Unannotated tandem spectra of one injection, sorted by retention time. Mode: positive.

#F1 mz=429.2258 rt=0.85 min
1) 59.0613 [25]
2) 117.0716 [18]
3) 119.0845 [357]
4) 133.0632 [24]
5) 133.1007 [362]
6) 135.0789 [33]
7) 147.0651 [15]
8) 149.0950 [55]
9) 175.0179 [26]
10) 224.1800 [17]
11) 257.0467 [19]
12) 295.1435 [16]
13) 295.1623 [16]
14) 309.1345 [19]
15) 313.1205 [303]
16) 369.1805 [434]
17) 411.3275 [58]
18) 429.2285 [999]

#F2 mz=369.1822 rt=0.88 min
1) 83.0509 [81]
2) 133.0641 [48]
3) 173.0959 [85]
4) 175.0141 [77]
5) 219.1017 [40]
6) 227.0459 [35]
7) 257.0518 [105]
8) 313.1205 [999]
9) 369.1813 [749]

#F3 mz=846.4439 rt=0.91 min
1) 119.0854 [67]
2) 281.1384 [61]
3) 415.2117 [999]
4) 432.2382 [366]
5) 846.4427 [260]

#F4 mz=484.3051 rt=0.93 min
1) 59.0511 [45]
2) 88.1131 [377]
3) 115.1120 [27]
4) 159.1368 [40]
5) 173.1553 [54]
6) 217.1788 [41]
7) 389.3387 [69]
8) 395.3272 [46]
9) 403.3595 [307]
10) 413.3416 [258]
11) 421.3709 [24]
12) 431.3502 [515]
13) 449.3631 [365]
14) 467.3635 [807]
15) 484.3050 [999]

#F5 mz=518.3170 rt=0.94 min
1) 104.1056 [17]
2) 119.0853 [90]
3) 135.0783 [24]
4) 147.0670 [11]
5) 165.0748 [15]
6) 184.0726 [214]
7) 281.1354 [26]
8) 415.2092 [350]
9) 500.3108 [27]
10) 501.2210 [36]
11) 501.2843 [221]
12) 518.3223 [999]

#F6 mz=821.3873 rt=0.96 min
1) 407.1827 [950]
2) 437.1936 [999]
3) 821.3845 [652]

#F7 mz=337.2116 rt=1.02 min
1) 59.0619 [770]
2) 119.0883 [27]
3) 129.0690 [25]
4) 133.0633 [136]
5) 157.0968 [25]
6) 159.1163 [63]
7) 187.1078 [37]
8) 216.9465 [53]
9) 279.0928 [49]
10) 319.2165 [42]
11) 337.2139 [999]

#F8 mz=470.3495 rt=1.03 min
1) 59.0513 [45]
2) 159.1371 [52]
3) 184.0721 [70]
4) 185.0763 [44]
5) 186.0803 [39]
6) 279.2324 [57]
7) 291.2282 [52]
8) 291.2680 [61]
9) 389.3402 [765]
10) 399.3211 [137]
11) 407.3553 [129]
12) 416.3635 [66]
13) 417.3344 [478]
14) 434.3645 [58]
15) 435.3483 [562]
16) 453.3568 [582]
17) 461.8361 [318]
18) 470.3531 [999]

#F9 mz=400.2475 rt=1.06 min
1) 88.0760 [40]
2) 88.1130 [999]
3) 119.0851 [81]
4) 133.0638 [236]
5) 157.1010 [44]
6) 159.1161 [35]
7) 187.1098 [146]
8) 233.1170 [324]
9) 300.1696 [34]
10) 337.1800 [86]
11) 347.2933 [31]
12) 365.2931 [50]
13) 383.1865 [141]
14) 400.2480 [799]

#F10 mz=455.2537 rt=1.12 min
1) 59.0621 [388]
2) 395.3378 [13]
3) 397.2050 [18]
4) 401.3383 [23]
5) 402.3000 [18]
6) 419.3394 [17]
7) 419.3584 [22]
8) 420.3309 [14]
9) 437.3551 [42]
10) 446.8325 [56]
11) 455.2511 [999]

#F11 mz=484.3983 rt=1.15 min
1) 88.1132 [72]
2) 133.0884 [39]
3) 263.2315 [44]
4) 281.2424 [34]
5) 291.2281 [43]
6) 327.2016 [80]
7) 385.3460 [56]
8) 389.3414 [77]
9) 395.3261 [35]
10) 403.3588 [339]
11) 407.3492 [38]
12) 413.3412 [267]
13) 421.3700 [264]
14) 431.3513 [625]
15) 449.3618 [493]
16) 467.3689 [999]

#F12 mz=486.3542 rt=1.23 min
1) 88.1118 [353]
2) 277.2179 [26]
3) 281.2439 [27]
4) 319.2661 [25]
5) 327.2455 [22]
6) 391.3515 [22]
7) 397.3482 [47]
8) 405.3738 [180]
9) 409.3557 [21]
10) 415.3542 [309]
11) 433.3680 [422]
12) 441.2251 [20]
13) 451.3352 [31]
14) 451.3750 [236]
15) 469.2506 [51]
16) 469.3054 [25]
17) 469.3847 [285]
18) 486.3528 [999]

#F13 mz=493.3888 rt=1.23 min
1) 279.2358 [25]
2) 317.2530 [25]
3) 333.2388 [36]
4) 341.2719 [26]
5) 357.2621 [22]
6) 359.2938 [22]
7) 373.2678 [23]
8) 415.3530 [40]
9) 421.3474 [26]
10) 429.3676 [43]
11) 433.1637 [62]
12) 433.3483 [37]
13) 439.3521 [134]
14) 439.3764 [33]
15) 457.3711 [195]
16) 475.3743 [269]
17) 476.3118 [39]
18) 493.3847 [999]

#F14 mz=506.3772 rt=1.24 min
1) 145.0904 [33]
2) 159.1349 [61]
3) 184.0733 [100]
4) 203.1592 [48]
5) 205.1452 [46]
6) 217.1687 [60]
7) 425.3521 [38]
8) 435.3174 [32]
9) 447.2320 [43]
10) 453.3309 [47]
11) 471.3065 [52]
12) 471.3528 [81]
13) 488.3010 [37]
14) 489.3599 [125]
15) 489.4093 [109]
16) 497.8641 [387]
17) 504.7520 [30]
18) 506.3761 [999]

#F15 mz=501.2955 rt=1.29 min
1) 59.0626 [175]
2) 119.0866 [9]
3) 263.2274 [8]
4) 338.2819 [14]
5) 416.2293 [9]
6) 448.3526 [9]
7) 458.2449 [8]
8) 465.3761 [17]
9) 466.3672 [12]
10) 483.3827 [12]
11) 484.3433 [15]
12) 484.3871 [8]
13) 501.2955 [999]

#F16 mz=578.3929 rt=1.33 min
1) 184.0726 [112]
2) 502.3282 [60]
3) 520.3389 [999]
4) 578.3918 [164]

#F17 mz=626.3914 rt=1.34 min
1) 184.0730 [69]
2) 544.3223 [52]
3) 550.3250 [46]
4) 568.3365 [999]
5) 573.4494 [55]
6) 591.4623 [90]
7) 609.4815 [67]
8) 626.3959 [188]

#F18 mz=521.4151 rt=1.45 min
1) 86.0971 [41]
2) 104.1074 [261]
3) 105.1104 [79]
4) 124.9993 [67]
5) 184.0733 [999]
6) 185.0761 [313]
7) 338.2794 [48]
8) 503.3337 [651]
9) 519.6838 [60]

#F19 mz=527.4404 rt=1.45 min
1) 59.0629 [195]
2) 104.1073 [34]
3) 184.0792 [21]
4) 219.1751 [52]
5) 240.0947 [18]
6) 301.1452 [19]
7) 386.2746 [76]
8) 450.2621 [25]
9) 467.1372 [28]
10) 467.2776 [43]
11) 468.2763 [197]
12) 474.3691 [29]
13) 497.7669 [18]
14) 498.2837 [26]
15) 509.2838 [26]
16) 510.3763 [22]
17) 510.3987 [43]
18) 527.4412 [999]

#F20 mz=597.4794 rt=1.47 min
1) 59.0626 [106]
2) 184.0731 [12]
3) 319.1189 [10]
4) 319.2235 [11]
5) 483.2483 [8]
6) 484.2567 [8]
7) 496.3331 [10]
8) 496.3501 [17]
9) 497.3406 [10]
10) 524.1157 [13]
11) 537.3392 [10]
12) 544.4734 [9]
13) 561.4909 [17]
14) 579.4570 [18]
15) 580.1689 [57]
16) 580.2035 [9]
17) 580.4736 [9]
18) 597.4830 [999]

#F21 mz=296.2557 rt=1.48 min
1) 149.0230 [999]
2) 205.0863 [181]
3) 279.1594 [206]
4) 296.2582 [42]

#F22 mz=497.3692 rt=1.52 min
1) 124.9992 [47]
2) 184.0731 [999]
3) 185.0758 [330]
4) 479.3316 [149]

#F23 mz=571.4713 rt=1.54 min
1) 59.0627 [188]
2) 104.1073 [199]
3) 184.0735 [999]
4) 185.0776 [203]
5) 293.2094 [81]
6) 511.2628 [64]
7) 512.2768 [134]
8) 553.3472 [577]
9) 553.4231 [148]
10) 554.4340 [185]
11) 569.5398 [70]

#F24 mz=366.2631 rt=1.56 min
1) 88.1131 [999]
2) 279.0913 [42]
3) 349.2950 [132]
4) 366.2635 [282]

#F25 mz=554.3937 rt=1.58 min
1) 184.0730 [151]
2) 478.3282 [76]
3) 496.3395 [999]
4) 554.3930 [158]

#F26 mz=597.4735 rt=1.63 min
1) 59.0615 [48]
2) 104.1054 [14]
3) 184.0739 [61]
4) 219.1777 [29]
5) 478.3414 [31]
6) 479.2624 [29]
7) 496.3416 [458]
8) 497.3342 [30]
9) 497.3524 [21]
10) 518.3318 [38]
11) 535.2939 [24]
12) 537.3041 [26]
13) 562.4139 [16]
14) 567.2893 [17]
15) 579.4400 [27]
16) 579.4823 [20]
17) 580.4094 [21]
18) 597.4672 [999]

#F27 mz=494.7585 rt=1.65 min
1) 104.1040 [225]
2) 184.0748 [999]
3) 378.3326 [214]
4) 431.1955 [305]
5) 440.3776 [231]
6) 441.3401 [540]
7) 441.3754 [540]
8) 458.3769 [786]
9) 459.3520 [472]
10) 459.3757 [550]
11) 473.2692 [479]
12) 476.2073 [320]
13) 476.3244 [721]
14) 476.3776 [721]
15) 477.3594 [241]
16) 477.3880 [521]
17) 477.4136 [963]
18) 492.7667 [244]

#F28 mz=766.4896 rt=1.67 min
1) 459.2482 [200]
2) 460.2539 [46]
3) 518.3196 [999]
4) 519.3250 [388]
5) 766.4916 [402]

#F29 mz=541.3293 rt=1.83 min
1) 104.1076 [57]
2) 207.1743 [27]
3) 219.1752 [72]
4) 281.2464 [106]
5) 299.2598 [33]
6) 317.2670 [62]
7) 457.2065 [40]
8) 469.3949 [27]
9) 470.4052 [44]
10) 487.4148 [54]
11) 488.4185 [60]
12) 504.3426 [87]
13) 505.4250 [182]
14) 506.4340 [133]
15) 511.7820 [29]
16) 523.4366 [333]
17) 524.4397 [76]
18) 541.3314 [999]

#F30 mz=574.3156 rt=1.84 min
1) 119.0856 [124]
2) 149.0229 [355]
3) 205.0860 [316]
4) 279.1589 [999]
5) 296.1867 [60]
6) 421.2057 [115]
7) 423.2200 [40]
8) 557.2932 [569]

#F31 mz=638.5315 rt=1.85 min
1) 184.0717 [24]
2) 279.2316 [14]
3) 389.3344 [13]
4) 403.3575 [13]
5) 523.3512 [15]
6) 539.4554 [15]
7) 557.4551 [74]
8) 557.4902 [17]
9) 575.4668 [160]
10) 578.3016 [13]
11) 578.3875 [21]
12) 585.4888 [18]
13) 593.4818 [89]
14) 603.4968 [26]
15) 620.4274 [29]
16) 621.4631 [23]
17) 636.4162 [12]
18) 638.5293 [999]

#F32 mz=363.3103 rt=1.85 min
1) 89.0587 [153]
2) 123.1161 [32]
3) 133.0884 [160]
4) 153.0694 [53]
5) 155.0792 [47]
6) 177.1062 [38]
7) 195.1217 [559]
8) 242.9468 [59]
9) 251.0464 [461]
10) 275.2202 [31]
11) 281.1718 [95]
12) 303.2159 [589]
13) 303.2374 [140]
14) 304.2198 [83]
15) 304.2531 [50]
16) 321.2381 [128]
17) 345.3116 [53]
18) 363.3053 [999]

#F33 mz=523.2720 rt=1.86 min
1) 86.0976 [40]
2) 104.1074 [249]
3) 105.1104 [68]
4) 124.9995 [53]
5) 184.0731 [999]
6) 185.0761 [295]
7) 258.1103 [34]
8) 340.2940 [63]
9) 446.2753 [32]
10) 505.3494 [674]
11) 521.6973 [58]

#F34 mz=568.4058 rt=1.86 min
1) 184.0724 [297]
2) 492.3415 [40]
3) 509.2672 [39]
4) 510.3565 [999]
5) 568.4127 [238]

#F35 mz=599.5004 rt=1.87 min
1) 59.0618 [79]
2) 219.1745 [11]
3) 319.1952 [328]
4) 470.2291 [15]
5) 512.3585 [12]
6) 526.2852 [16]
7) 581.4449 [11]
8) 582.4602 [10]
9) 599.4946 [999]

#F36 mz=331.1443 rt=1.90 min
1) 91.0548 [33]
2) 98.9838 [33]
3) 205.0999 [69]
4) 220.1237 [638]
5) 223.1476 [58]
6) 235.1480 [999]
7) 252.9977 [30]
8) 313.1369 [77]
9) 314.1482 [67]
10) 331.1461 [152]

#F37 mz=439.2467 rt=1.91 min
1) 135.0795 [62]
2) 207.1012 [51]
3) 263.1268 [44]
4) 319.1942 [999]
5) 320.1986 [39]
6) 379.2146 [168]
7) 439.2458 [687]

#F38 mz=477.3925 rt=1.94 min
1) 183.0527 [24]
2) 189.1658 [34]
3) 233.1823 [38]
4) 297.2246 [24]
5) 319.1917 [29]
6) 347.2850 [26]
7) 417.1545 [127]
8) 417.3526 [65]
9) 431.3882 [66]
10) 435.1683 [85]
11) 441.3533 [75]
12) 441.3783 [129]
13) 442.3329 [90]
14) 459.3700 [46]
15) 459.3899 [152]
16) 460.1975 [23]
17) 475.8626 [31]
18) 477.3889 [999]

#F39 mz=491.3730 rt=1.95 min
1) 117.0118 [17]
2) 165.0318 [35]
3) 183.0408 [56]
4) 211.1293 [113]
5) 229.0029 [158]
6) 239.1635 [36]
7) 303.2284 [25]
8) 379.1086 [46]
9) 435.1697 [510]
10) 491.3713 [999]

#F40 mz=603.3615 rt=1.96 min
1) 101.1073 [68]
2) 279.2386 [39]
3) 301.1393 [289]
4) 301.1638 [35]
5) 325.2107 [999]
6) 568.4655 [59]
7) 585.3669 [97]
8) 603.3694 [888]

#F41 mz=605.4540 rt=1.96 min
1) 59.0628 [160]
2) 88.1113 [33]
3) 301.1514 [40]
4) 303.1570 [68]
5) 319.0975 [42]
6) 325.2084 [999]
7) 327.2146 [70]
8) 327.2280 [35]
9) 504.3498 [35]
10) 545.3431 [45]
11) 545.3718 [73]
12) 551.4203 [37]
13) 551.4634 [73]
14) 570.4332 [111]
15) 587.1731 [75]
16) 587.4302 [207]
17) 588.4529 [311]
18) 603.5300 [57]

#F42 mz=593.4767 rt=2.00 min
1) 277.2177 [33]
2) 279.2317 [78]
3) 280.2371 [23]
4) 305.2502 [26]
5) 403.3594 [57]
6) 435.3412 [21]
7) 445.3630 [26]
8) 475.3731 [28]
9) 533.3539 [47]
10) 539.4423 [50]
11) 540.4599 [24]
12) 557.4582 [289]
13) 558.4592 [213]
14) 575.4620 [654]
15) 576.4658 [94]
16) 593.4702 [999]

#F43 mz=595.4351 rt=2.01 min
1) 184.0698 [31]
2) 277.2207 [20]
3) 279.2263 [18]
4) 317.1173 [44]
5) 391.3694 [25]
6) 405.3699 [107]
7) 429.3777 [18]
8) 463.3676 [25]
9) 465.3515 [21]
10) 475.3836 [24]
11) 493.3892 [20]
12) 510.3518 [34]
13) 541.4534 [53]
14) 559.4711 [253]
15) 560.4724 [159]
16) 577.4833 [524]
17) 578.4777 [58]
18) 595.4341 [999]

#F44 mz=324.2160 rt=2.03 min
1) 113.0684 [32]
2) 121.1019 [75]
3) 135.1126 [37]
4) 149.0226 [636]
5) 159.1267 [38]
6) 191.1776 [892]
7) 205.0832 [180]
8) 271.2470 [33]
9) 279.1594 [527]
10) 289.1854 [108]
11) 289.2521 [545]
12) 307.2205 [28]
13) 307.2686 [34]
14) 324.2162 [999]

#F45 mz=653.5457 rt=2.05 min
1) 59.0622 [55]
2) 123.0935 [38]
3) 184.0767 [9]
4) 510.3464 [19]
5) 533.3444 [23]
6) 548.2993 [10]
7) 549.3127 [41]
8) 593.3536 [8]
9) 597.1086 [24]
10) 619.2944 [24]
11) 630.8171 [8]
12) 650.2523 [8]
13) 651.4062 [6]
14) 651.4423 [11]
15) 653.5389 [999]

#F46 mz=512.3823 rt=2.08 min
1) 86.0974 [45]
2) 104.1078 [305]
3) 105.1102 [82]
4) 125.0002 [53]
5) 184.0732 [999]
6) 185.0764 [508]
7) 186.0775 [351]
8) 329.2964 [59]
9) 431.3898 [52]
10) 456.1392 [118]
11) 459.3864 [102]
12) 477.3922 [100]
13) 494.3501 [935]
14) 495.4056 [146]
15) 510.7329 [75]

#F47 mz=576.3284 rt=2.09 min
1) 88.1133 [74]
2) 119.0859 [260]
3) 133.0647 [56]
4) 263.1273 [111]
5) 307.1174 [34]
6) 397.2004 [125]
7) 411.1803 [56]
8) 520.3417 [33]
9) 531.2748 [669]
10) 576.3306 [999]

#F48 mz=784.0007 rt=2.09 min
1) 104.1081 [43]
2) 147.1049 [13]
3) 184.0717 [18]
4) 205.0843 [8]
5) 279.1599 [9]
6) 433.1557 [207]
7) 489.2143 [249]
8) 504.3572 [36]
9) 506.2188 [36]
10) 506.2459 [169]
11) 510.3634 [36]
12) 529.3173 [18]
13) 529.3410 [24]
14) 529.8412 [49]
15) 532.3392 [73]
16) 784.0013 [999]

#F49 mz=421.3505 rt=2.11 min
1) 89.0623 [89]
2) 133.0736 [45]
3) 133.0913 [168]
4) 231.0217 [59]
5) 239.1514 [592]
6) 253.1922 [49]
7) 279.2238 [78]
8) 314.2630 [41]
9) 320.2002 [62]
10) 326.0345 [56]
11) 338.9601 [157]
12) 361.1496 [44]
13) 385.3083 [74]
14) 403.3150 [62]
15) 403.3391 [47]
16) 403.3571 [38]
17) 404.2368 [78]
18) 421.3452 [999]

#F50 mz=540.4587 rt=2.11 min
1) 391.3361 [32]
2) 445.3940 [104]
3) 451.4097 [54]
4) 459.3964 [59]
5) 459.4160 [88]
6) 469.3966 [217]
7) 469.4244 [68]
8) 477.3974 [35]
9) 487.4129 [528]
10) 493.3518 [49]
11) 504.4115 [69]
12) 505.4240 [999]
13) 522.4357 [73]
14) 523.4326 [828]
15) 540.4548 [462]

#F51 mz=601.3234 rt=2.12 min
1) 71.0617 [152]
2) 119.0865 [6]
3) 219.1750 [9]
4) 323.2550 [10]
5) 416.2603 [6]
6) 519.3190 [8]
7) 533.2755 [15]
8) 533.3337 [7]
9) 565.3790 [5]
10) 565.4218 [7]
11) 583.3567 [5]
12) 599.4171 [5]
13) 601.3208 [999]

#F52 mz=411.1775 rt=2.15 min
1) 105.0684 [43]
2) 111.0516 [19]
3) 133.0652 [587]
4) 135.0764 [38]
5) 161.1363 [18]
6) 177.1172 [23]
7) 197.0966 [30]
8) 243.0942 [33]
9) 277.1121 [35]
10) 296.1732 [21]
11) 296.1884 [48]
12) 304.7003 [82]
13) 310.1671 [19]
14) 327.0749 [32]
15) 351.2165 [53]
16) 393.3318 [35]
17) 411.1786 [999]

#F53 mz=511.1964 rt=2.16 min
1) 104.1083 [77]
2) 105.1117 [22]
3) 125.0006 [16]
4) 184.0733 [372]
5) 185.0756 [94]
6) 327.2857 [13]
7) 328.2928 [23]
8) 455.1357 [350]
9) 493.3479 [181]
10) 511.1986 [999]

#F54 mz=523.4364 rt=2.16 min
1) 59.0651 [43]
2) 86.0961 [27]
3) 104.1080 [102]
4) 124.9965 [30]
5) 184.0735 [477]
6) 185.0773 [91]
7) 279.2336 [40]
8) 385.3309 [41]
9) 394.1033 [44]
10) 450.1483 [42]
11) 451.3852 [48]
12) 469.3824 [46]
13) 469.4117 [79]
14) 487.4181 [172]
15) 505.3537 [242]
16) 505.4272 [451]
17) 506.4392 [25]
18) 523.4311 [999]

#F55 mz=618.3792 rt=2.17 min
1) 88.1130 [451]
2) 531.2751 [37]
3) 616.4126 [14]
4) 618.3763 [999]

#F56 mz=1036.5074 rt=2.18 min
1) 119.0858 [30]
2) 397.2018 [57]
3) 531.2737 [999]
4) 548.2996 [510]
5) 1036.5079 [565]

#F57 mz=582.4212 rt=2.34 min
1) 184.0731 [273]
2) 303.1500 [38]
3) 506.3648 [74]
4) 524.3701 [999]
5) 529.4332 [54]
6) 547.4378 [41]
7) 565.4495 [127]
8) 582.4207 [137]

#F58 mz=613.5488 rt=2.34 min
1) 279.2312 [98]
2) 280.2365 [82]
3) 298.2464 [33]
4) 315.2538 [39]
5) 316.2595 [37]
6) 391.3583 [47]
7) 392.3596 [91]
8) 405.3792 [35]
9) 406.3763 [107]
10) 435.3496 [40]
11) 436.3524 [115]
12) 542.4622 [46]
13) 560.4764 [527]
14) 578.4880 [999]
15) 596.4988 [819]

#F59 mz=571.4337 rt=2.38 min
1) 59.0630 [24]
2) 281.2456 [51]
3) 293.2110 [11]
4) 299.2519 [14]
5) 301.1486 [15]
6) 317.2747 [20]
7) 321.2395 [15]
8) 511.2287 [16]
9) 511.3043 [23]
10) 518.4596 [9]
11) 518.4799 [16]
12) 536.4306 [13]
13) 536.4886 [15]
14) 553.3998 [14]
15) 553.4329 [20]
16) 554.3419 [10]
17) 554.3758 [11]
18) 571.4349 [999]

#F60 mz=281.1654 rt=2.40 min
1) 122.0329 [36]
2) 149.0221 [518]
3) 150.0255 [871]
4) 151.0278 [999]
5) 206.0859 [62]
6) 207.0918 [174]
7) 263.2279 [49]
8) 281.1651 [304]

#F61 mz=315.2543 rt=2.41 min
1) 81.0686 [97]
2) 91.0570 [139]
3) 95.0887 [135]
4) 121.1028 [229]
5) 137.1270 [135]
6) 139.1140 [263]
7) 141.1227 [110]
8) 147.1156 [93]
9) 185.1165 [900]
10) 241.1754 [276]
11) 243.2058 [96]
12) 270.2745 [152]
13) 279.2296 [999]
14) 280.2047 [154]
15) 280.2377 [180]
16) 297.2430 [708]
17) 298.2415 [106]
18) 298.2662 [186]

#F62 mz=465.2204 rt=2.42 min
1) 119.0848 [66]
2) 197.0762 [73]
3) 220.1209 [337]
4) 223.1475 [119]
5) 225.0662 [94]
6) 235.1474 [999]
7) 237.1636 [141]
8) 281.1065 [121]
9) 313.1322 [77]
10) 331.1443 [984]
11) 361.2003 [95]
12) 384.3099 [68]
13) 405.2216 [93]
14) 412.3270 [92]
15) 429.3445 [81]
16) 447.3644 [92]
17) 447.3785 [87]
18) 448.3444 [55]

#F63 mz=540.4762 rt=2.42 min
1) 89.0605 [106]
2) 133.0858 [244]
3) 177.1113 [125]
4) 221.1381 [42]
5) 239.1476 [32]
6) 283.1752 [49]
7) 327.2012 [999]
8) 505.4262 [59]
9) 523.4225 [276]

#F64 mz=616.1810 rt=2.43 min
1) 337.2310 [373]
2) 338.2378 [449]
3) 557.1638 [999]
4) 562.4799 [176]
5) 581.5091 [393]
6) 598.5073 [193]
7) 599.3535 [314]
8) 614.1985 [196]

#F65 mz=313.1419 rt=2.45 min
1) 91.0550 [932]
2) 119.0804 [35]
3) 137.0965 [40]
4) 149.0235 [999]
5) 205.0838 [222]
6) 212.0887 [46]
7) 220.1177 [50]
8) 235.1539 [62]
9) 239.0664 [36]
10) 253.2097 [61]
11) 281.2563 [43]
12) 295.2568 [37]
13) 296.1926 [44]
14) 313.1444 [458]

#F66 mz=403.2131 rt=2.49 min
1) 59.0624 [19]
2) 67.0554 [8]
3) 123.0793 [11]
4) 125.0988 [8]
5) 305.2495 [34]
6) 319.2551 [9]
7) 321.2119 [256]
8) 333.2850 [13]
9) 343.2022 [72]
10) 343.2192 [43]
11) 362.2216 [9]
12) 362.2430 [18]
13) 403.2121 [999]

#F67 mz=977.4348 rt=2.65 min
1) 659.2884 [732]
2) 660.2906 [48]
3) 977.4352 [999]

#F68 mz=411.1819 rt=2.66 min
1) 105.0781 [11]
2) 107.0900 [35]
3) 133.0504 [65]
4) 133.0644 [358]
5) 133.1017 [13]
6) 195.1219 [125]
7) 196.1242 [115]
8) 197.1325 [126]
9) 198.1292 [32]
10) 263.1606 [36]
11) 309.2133 [79]
12) 310.2108 [306]
13) 351.2322 [21]
14) 376.3325 [195]
15) 379.3297 [22]
16) 394.3483 [233]
17) 411.1833 [999]

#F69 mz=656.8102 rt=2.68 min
1) 525.1783 [38]
2) 526.1852 [42]
3) 527.1813 [71]
4) 581.2430 [155]
5) 582.2480 [86]
6) 583.2483 [392]
7) 637.3066 [463]
8) 638.3080 [44]
9) 639.3109 [999]
10) 640.3156 [101]
11) 654.3303 [65]
12) 656.8074 [175]

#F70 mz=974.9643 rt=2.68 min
1) 581.2401 [116]
2) 637.3046 [999]
3) 638.3025 [111]
4) 639.3075 [53]
5) 654.3287 [275]
6) 655.3346 [33]
7) 659.2875 [691]
8) 660.2931 [40]
9) 966.4493 [59]
10) 974.9604 [911]

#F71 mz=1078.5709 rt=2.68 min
1) 397.2045 [49]
2) 411.1789 [30]
3) 531.2736 [999]
4) 548.2990 [130]
5) 1078.5698 [613]

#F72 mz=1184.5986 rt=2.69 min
1) 397.2005 [54]
2) 531.2742 [999]
3) 548.2993 [121]
4) 637.3038 [100]
5) 654.3294 [38]
6) 1184.6002 [546]

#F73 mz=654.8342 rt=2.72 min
1) 337.0246 [53]
2) 393.0869 [48]
3) 525.1811 [158]
4) 581.2434 [558]
5) 582.2473 [111]
6) 637.3060 [999]
7) 638.3112 [405]

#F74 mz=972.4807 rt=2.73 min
1) 581.2416 [100]
2) 637.3051 [999]
3) 638.3054 [49]
4) 654.3323 [349]
5) 972.4789 [449]

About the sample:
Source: Homo sapiens
Method: positive mode QTOF
Clinical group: fatty liver disease (NAFLD)
Time: 1 month
Treatment: subcutaneous leptin
Material: serum
Project: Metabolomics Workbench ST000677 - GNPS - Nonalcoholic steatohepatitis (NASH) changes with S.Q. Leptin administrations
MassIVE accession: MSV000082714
